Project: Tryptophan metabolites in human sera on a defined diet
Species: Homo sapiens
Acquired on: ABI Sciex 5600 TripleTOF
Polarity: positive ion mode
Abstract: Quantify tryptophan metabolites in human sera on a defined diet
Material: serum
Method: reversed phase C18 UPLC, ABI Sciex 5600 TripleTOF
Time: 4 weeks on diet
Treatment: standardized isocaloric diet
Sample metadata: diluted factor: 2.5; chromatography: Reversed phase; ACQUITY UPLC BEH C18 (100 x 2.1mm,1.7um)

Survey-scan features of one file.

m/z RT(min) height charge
433.344 14.26 1.4e2 -
283.206 14.26 1.3e2 -
461.343 14.30 7.7e2 -
214.203 14.30 6.9e2 -
334.289 14.30 6.0e2 -
419.366 14.30 4.8e2 -
349.329 14.30 4.6e2 -
446.666 14.30 4.2e2 3
424.827 14.30 4.2e2 2
385.801 14.30 4.1e2 2
474.366 14.30 3.4e2 -
349.220 14.30 2.8e2 -
422.815 14.30 2.8e2 -
304.261 14.30 2.7e2 -
250.204 14.30 2.3e2 -
203.190 14.30 2.0e2 -
165.128 14.30 1.6e2 -
361.210 14.30 1.6e2 -
170.135 14.30 1.2e2 -
217.203 14.30 1.2e2 -
453.341 14.34 5.1e2 -
380.292 14.34 3.5e2 2
383.338 14.34 2.6e2 -
338.270 14.34 2.6e2 -
477.301 14.34 2.0e2 -
317.246 14.34 2.0e2 -
375.366 14.34 9.8e1 -
315.253 14.38 5.6e2 -
483.911 14.38 3.5e2 2
200.185 14.38 2.9e2 -
381.324 14.38 1.3e2 -
417.388 14.41 4.1e2 -
283.431 14.41 4.0e2 -
291.264 14.41 2.1e2 -
172.150 14.45 6.0e2 -
371.233 14.45 4.2e2 -
353.220 14.45 4.1e2 -
453.378 14.45 3.8e2 1
479.842 14.45 2.3e2 -
104.115 14.45 2.3e2 -
383.370 14.45 1.1e2 -
415.203 14.49 5.9e2 -
223.193 14.49 5.3e2 -
464.876 14.49 3.7e2 -
403.320 14.49 3.4e2 -
429.312 14.49 2.5e2 -
470.401 14.49 2.4e2 -
461.895 14.49 2.3e2 -
492.426 14.49 2.0e2 -
291.260 14.49 1.9e2 -
306.312 14.49 1.7e2 -
235.231 14.49 1.4e2 -
287.233 14.53 6.9e2 -
279.191 14.53 6.9e2 -
194.136 14.53 4.6e2 -
245.253 14.53 4.4e2 -
495.370 14.53 4.3e2 -
291.301 14.53 4.1e2 -
480.695 14.53 3.6e2 3
479.043 14.53 1.9e2 -
493.720 14.53 1.9e2 -
297.277 14.57 6.8e2 -
442.359 14.57 5.4e2 2
450.872 14.57 4.2e2 2
283.275 14.57 4.0e2 -
469.380 14.57 3.9e2 -
490.348 14.57 3.9e2 -
351.286 14.57 2.9e2 -
407.291 14.57 2.2e2 -
490.414 14.57 2.0e2 -
484.383 14.57 2.0e2 -
367.292 14.57 1.8e2 -
463.392 14.57 1.6e2 -
345.282 14.57 1.6e2 -
292.259 14.57 1.4e2 -
295.259 14.57 1.2e2 -
269.275 14.57 1.1e2 -
359.335 14.57 1.1e2 -
179.196 14.57 9.9e1 -
368.468 14.61 6.3e2 -
354.236 14.61 5.1e2 -
239.263 14.61 4.2e2 -
255.260 14.61 3.8e2 -
371.145 14.61 2.8e2 -
249.210 14.61 2.4e2 -
219.234 14.61 1.8e2 -
466.017 14.61 1.5e2 -
363.298 14.61 1.5e2 -
317.283 14.61 1.4e2 -
441.352 14.64 6.1e2 -
252.260 14.64 5.7e2 -
371.300 14.64 5.3e2 -
489.418 14.64 3.9e2 -
319.262 14.64 3.7e2 -
443.357 14.64 3.6e2 -
461.384 14.64 3.3e2 -
356.232 14.64 2.9e2 1
367.343 14.64 2.8e2 -
417.347 14.64 2.1e2 -
341.242 14.64 2.1e2 -
371.363 14.64 1.9e2 -
301.247 14.64 1.9e2 -
311.296 14.64 1.9e2 -
355.150 14.64 1.8e2 -
349.225 14.64 1.8e2 -
435.362 14.64 1.7e2 -
313.324 14.64 1.5e2 -
427.296 14.64 1.4e2 -
239.116 14.64 1.1e2 -
394.346 14.64 1.1e2 -
240.223 14.68 7.1e2 -
268.258 14.68 4.2e2 -
270.274 14.68 3.8e2 -
211.192 14.68 3.7e2 -
420.340 14.68 3.6e2 -
423.316 14.68 3.5e2 -
277.246 14.68 2.9e2 -
163.164 14.68 1.9e2 -
205.180 14.68 1.8e2 -
305.278 14.68 1.8e2 -
361.316 14.68 1.7e2 -
365.273 14.68 1.5e2 -
224.195 14.68 1.4e2 -
315.208 14.68 1.3e2 -
220.135 14.68 1.1e2 -
378.315 14.68 1.0e2 -
206.174 14.72 6.8e2 -
467.359 14.72 5.8e2 -
485.372 14.72 5.5e2 -
274.686 14.72 4.6e2 -
451.341 14.72 2.5e2 3
402.822 14.72 2.1e2 -
275.191 14.72 1.6e2 -
342.318 14.72 1.6e2 -
273.199 14.72 9.5e1 -
237.210 14.76 6.4e2 -
165.143 14.76 6.3e2 -
428.854 14.76 2.9e2 -
153.142 14.76 2.7e2 -
136.127 14.76 2.7e2 -
432.331 14.76 2.1e2 -
203.197 14.76 2.0e2 -
181.177 14.76 1.8e2 -
335.297 14.76 1.2e2 -
343.171 14.76 9.4e1 -
409.317 14.80 5.7e2 2
385.356 14.80 2.9e2 -
398.325 14.80 2.1e2 -
491.399 14.80 2.1e2 -
436.662 14.80 1.9e2 -
467.427 14.80 1.9e2 -
335.260 14.80 1.3e2 -
403.826 14.80 1.3e2 -
404.328 14.80 1.1e2 -
422.814 14.84 4.8e2 -
211.191 14.84 4.8e2 -
482.405 14.84 2.8e2 -
387.299 14.84 2.1e2 -
311.215 14.84 1.7e2 -
365.310 14.84 1.6e2 -
490.923 14.84 1.3e2 -
90.515 14.84 1.1e2 -
437.388 14.87 2.9e2 -
371.208 14.87 1.6e2 -
55.044 14.91 4.5e2 -
133.113 14.91 4.4e2 -
137.145 14.91 2.8e2 -
276.263 14.91 2.7e2 -
121.112 14.91 2.6e2 -
402.818 14.91 2.4e2 -
99.089 14.91 1.9e2 -
251.226 14.91 1.9e2 -
123.092 14.91 1.5e2 -
385.304 14.91 1.2e2 -
493.398 14.95 5.2e2 2
283.256 14.95 4.9e2 -
407.290 14.95 4.1e2 -
412.318 14.95 2.8e2 -
297.275 14.95 2.7e2 -
327.289 14.95 2.7e2 -
257.204 14.95 2.2e2 -
336.166 14.95 1.4e2 -
220.204 14.95 1.0e2 -
81.076 14.99 7.7e2 -
91.061 14.99 7.6e2 -
79.060 14.99 7.4e2 -
330.303 14.99 6.1e2 -
119.096 14.99 5.4e2 -
296.292 14.99 5.3e2 -
147.130 14.99 5.3e2 -
123.128 14.99 4.9e2 -
114.101 14.99 4.8e2 -
77.044 14.99 3.2e2 -
192.155 14.99 3.2e2 -
85.071 14.99 3.0e2 -
97.109 14.99 2.9e2 -
337.274 14.99 1.9e2 -
128.118 14.99 1.7e2 -
460.389 14.99 1.7e2 -
444.390 14.99 1.2e2 -
